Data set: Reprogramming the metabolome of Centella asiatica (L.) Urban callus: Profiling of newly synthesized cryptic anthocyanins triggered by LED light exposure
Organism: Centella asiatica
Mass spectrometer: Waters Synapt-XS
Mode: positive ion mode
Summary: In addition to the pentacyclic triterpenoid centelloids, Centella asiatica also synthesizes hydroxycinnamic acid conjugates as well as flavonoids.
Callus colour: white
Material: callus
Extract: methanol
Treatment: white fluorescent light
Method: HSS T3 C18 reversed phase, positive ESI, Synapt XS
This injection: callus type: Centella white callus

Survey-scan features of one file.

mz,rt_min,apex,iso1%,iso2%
400.214,2.73,2.5e2,-,-
362.138,2.74,5.7e2,-,-
224.150,2.74,3.1e2,-,-
289.088,2.74,2.9e2,-,-
221.138,2.74,6.6e2,-,-
321.146,2.75,6.2e2,-,-
265.173,2.76,3.3e2,-,-
460.210,2.76,3.2e2,-,-
283.186,2.76,4.7e2,22,-
611.217,2.77,2.5e2,-,-
362.142,2.77,3.6e2,-,-
497.143,2.77,2.5e2,-,-
389.068,2.78,2.4e2,-,-
242.205,2.79,5.8e2,-,-
242.118,2.79,3.1e2,-,-
276.192,2.79,3.8e2,-,-
203.154,2.80,6.2e2,-,-
354.167,2.80,4.2e2,-,-
224.146,2.81,3.3e2,-,-
208.072,2.82,2.5e2,-,-
315.129,2.82,2.8e2,-,-
310.174,2.82,2.8e2,-,-
247.146,2.83,3.8e2,-,-
310.169,2.83,2.9e2,-,-
359.118,2.85,2.6e2,-,-
166.096,2.85,3.8e2,-,-
254.106,2.86,2.9e2,-,-
247.149,2.87,4.0e2,-,-
354.307,2.89,2.5e2,-,-
280.119,2.90,3.1e2,-,-
247.146,2.91,6.4e2,-,-
166.100,2.93,4.2e2,-,-
171.162,2.93,3.2e2,-,-
224.145,2.93,3.1e2,-,-
357.188,2.96,4.2e2,34,-
200.001,2.98,2.6e2,-,-
313.156,2.99,3.8e2,-,-
357.185,2.99,6.0e2,-,-
158.014,2.99,3.1e2,-,-
224.144,3.01,2.8e2,-,-
254.107,3.01,4.0e2,-,-
227.120,3.02,3.1e2,-,-
230.084,3.04,3.0e2,-,-
158.973,3.04,3.0e2,-,-
378.123,3.05,2.9e2,-,-
227.123,3.06,2.4e2,-,-
354.309,3.08,2.4e2,-,-
358.192,3.09,3.3e2,-,-
213.058,3.09,2.9e2,-,-
220.130,3.09,2.4e2,-,-
232.071,3.09,3.6e2,-,-
363.139,3.09,3.4e2,-,-
400.211,3.09,7.0e2,-,-
199.111,3.10,5.0e2,-,-
247.145,3.11,2.5e2,-,-
379.118,3.11,2.4e2,-,-
213.055,3.12,4.7e2,-,-
250.082,3.12,2.8e2,-,-
285.117,3.12,6.3e2,-,-
433.105,3.12,2.6e2,-,-
474.201,3.13,2.4e2,-,-
209.567,3.13,3.3e2,-,-
721.220,3.14,3.1e2,40,-
259.135,3.14,2.7e2,-,-
730.221,3.14,3.4e2,-,-
358.186,3.15,3.6e2,-,-
203.155,3.15,8.4e2,-,-
199.113,3.15,5.6e2,-,-
730.207,3.15,3.2e2,-,-
383.079,3.15,2.5e2,-,-
285.119,3.16,6.8e2,-,-
181.100,3.16,6.6e2,-,-
677.298,3.16,3.1e2,-,-
721.208,3.16,3.1e2,-,-
358.129,3.16,3.0e2,-,-
280.115,3.16,2.6e2,-,-
232.071,3.16,5.1e2,-,-
270.213,3.16,3.6e2,-,-
384.213,3.16,3.4e2,-,-
209.571,3.17,3.1e2,-,-
259.133,3.17,2.5e2,-,-
163.075,3.17,2.9e2,-,-
280.118,3.17,2.4e2,-,-
513.240,3.18,3.8e2,-,-
513.248,3.18,4.1e2,-,-
363.137,3.20,3.0e2,-,-
209.569,3.21,3.4e2,-,-
176.088,3.22,2.5e2,-,-
408.153,3.22,2.4e2,-,-
473.175,3.23,2.5e2,-,-
363.143,3.23,2.5e2,-,-
354.164,3.23,3.4e2,-,-
730.216,3.24,2.6e2,-,-
181.100,3.25,5.7e2,-,-
472.174,3.25,7.3e2,-,-
428.200,3.25,2.9e2,-,-
585.303,3.25,2.8e2,-,-
280.117,3.27,3.0e2,-,-
585.294,3.27,2.8e2,-,-
285.156,3.28,4.5e2,-,-
329.211,3.28,3.2e2,-,-
585.288,3.30,2.6e2,-,-
201.141,3.30,2.3e2,-,-
230.084,3.31,2.7e2,-,-
261.143,3.31,4.2e2,-,-
280.115,3.31,2.8e2,-,-
502.191,3.33,2.8e2,-,-
224.146,3.33,2.7e2,-,-
454.245,3.33,2.5e2,-,-
322.146,3.33,3.6e2,-,-
340.161,3.33,2.9e2,-,-
227.153,3.34,3.1e2,-,-
227.160,3.34,2.8e2,-,-
349.080,3.34,2.5e2,-,-
171.162,3.34,2.5e2,-,-
354.312,3.34,2.4e2,-,-
270.213,3.34,5.0e2,-,-
354.161,3.35,3.9e2,-,-
280.118,3.35,3.1e2,-,-
211.125,3.36,4.2e2,-,-
359.121,3.36,3.9e2,-,-
312.151,3.37,4.3e2,-,-
233.167,3.37,6.2e2,-,-
200.001,3.38,3.6e2,-,-
354.166,3.38,5.5e2,-,-
200.004,3.38,3.3e2,-,-
158.973,3.38,3.3e2,-,-
336.154,3.39,2.6e2,-,-
171.164,3.40,2.6e2,-,-
325.116,3.40,2.4e2,-,-
280.116,3.41,2.5e2,-,-
454.229,3.43,5.1e2,-,-
304.132,3.43,2.5e2,-,-
329.206,3.43,7.6e2,-,-
392.178,3.44,6.9e2,27,-
304.197,3.44,2.6e2,-,-
194.132,3.45,3.5e2,-,-
203.155,3.46,6.9e2,-,-
454.227,3.47,6.9e2,24,11
280.117,3.48,2.6e2,-,-
304.133,3.49,3.3e2,-,-
453.238,3.49,2.3e2,-,-
159.102,3.51,2.9e2,-,-
540.264,3.51,2.5e2,-,-
146.071,3.51,4.4e2,-,-
180.164,3.51,3.5e2,-,-
304.130,3.52,3.9e2,-,-
559.227,3.52,2.5e2,-,-
409.161,3.52,2.8e2,-,-
246.139,3.53,3.1e2,-,-
207.119,3.53,4.5e2,-,-
159.105,3.53,4.1e2,-,-
546.266,3.54,2.4e2,-,-
409.153,3.54,2.6e2,-,-
224.145,3.54,3.0e2,-,-
144.092,3.55,6.8e2,-,-
170.073,3.55,6.3e2,-,-
409.171,3.55,2.4e2,-,-
340.153,3.56,2.8e2,-,-
197.144,3.56,7.7e2,-,-
340.164,3.56,2.4e2,-,-
392.179,3.57,5.0e2,22,-
356.127,3.58,2.3e2,-,-
224.143,3.60,2.8e2,-,-
285.116,3.60,5.1e2,-,-
232.070,3.61,2.8e2,-,-
247.131,3.62,6.1e2,-,-
400.207,3.63,4.7e2,-,-
677.307,3.64,3.2e2,-,-
213.140,3.64,2.8e2,-,-
199.113,3.64,4.8e2,-,-
211.124,3.64,3.1e2,-,-
730.215,3.64,2.5e2,-,-
340.156,3.65,4.9e2,33,-
378.117,3.65,3.2e2,-,-
715.257,3.65,2.7e2,-,-
213.057,3.65,3.9e2,-,-
230.082,3.65,2.7e2,-,-
384.214,3.65,2.5e2,-,-
367.083,3.66,3.0e2,-,-
230.137,3.66,2.9e2,-,-
163.052,3.67,6.7e2,-,-
311.144,3.67,2.8e2,-,-
355.129,3.67,8.8e2,21,7
266.134,3.68,5.1e2,-,-
677.303,3.68,3.3e2,-,-
280.117,3.68,2.8e2,-,-
187.140,3.69,2.6e2,-,-
209.568,3.70,2.9e2,-,-
211.123,3.70,2.5e2,-,-
400.212,3.72,5.3e2,-,-
176.087,3.72,4.3e2,-,-
232.071,3.72,4.2e2,-,-
730.223,3.72,3.2e2,-,-
181.100,3.72,5.4e2,-,-
358.127,3.72,2.5e2,-,-
266.133,3.72,3.8e2,-,-
322.145,3.73,7.1e2,-,-
677.305,3.73,4.8e2,30,-
215.156,3.73,3.1e2,-,-
